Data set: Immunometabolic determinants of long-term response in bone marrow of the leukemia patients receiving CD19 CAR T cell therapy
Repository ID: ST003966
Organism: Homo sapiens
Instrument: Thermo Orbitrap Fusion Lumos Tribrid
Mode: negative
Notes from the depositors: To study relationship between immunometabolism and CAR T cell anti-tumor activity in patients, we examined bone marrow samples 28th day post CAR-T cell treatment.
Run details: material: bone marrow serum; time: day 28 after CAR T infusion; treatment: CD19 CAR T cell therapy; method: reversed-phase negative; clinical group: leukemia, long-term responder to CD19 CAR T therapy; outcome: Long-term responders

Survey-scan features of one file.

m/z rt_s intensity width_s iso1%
188.933 808 4.2e5 17 -
207.919 808 3.3e5 14 -
105.936 808 2.7e5 18 -
321.872 808 2.6e5 18 -
257.913 808 2.4e5 17 -
484.790 808 2.2e5 13 -
404.847 808 2.1e5 14 -
466.817 808 1.9e5 12 -
180.900 809 1.2e6 16 -
170.871 809 7.2e5 15 -
498.784 809 7.2e5 12 22
209.927 809 7.2e5 21 -
162.839 809 5.7e5 17 -
521.774 809 5.6e5 13 18
453.787 809 5.5e5 12 16
160.842 809 5.5e5 18 -
128.878 809 5.1e5 15 -
240.911 809 2.4e5 17 -
348.859 809 2.4e5 18 -
599.717 809 2.0e5 12 -
164.836 809 1.9e5 15 -
191.936 809 1.9e5 18 -
143.936 809 1.9e5 20 -
263.866 809 1.7e5 15 -
297.901 809 1.6e5 19 -
233.931 810 7.7e5 25 -
197.890 810 4.8e5 12 -
297.827 810 3.7e5 17 -
144.943 810 2.9e5 20 -
334.864 810 2.7e5 13 -
437.814 810 1.6e5 15 -
123.946 810 6.4e5 18 -
375.843 810 4.8e5 14 -
365.884 810 3.2e5 22 -
350.858 810 2.3e5 16 -
456.786 810 1.9e5 17 -
153.900 810 1.7e5 11 -
566.772 810 1.6e5 14 -
308.858 811 1.6e5 18 -
162.983 811 2.3e5 63 -
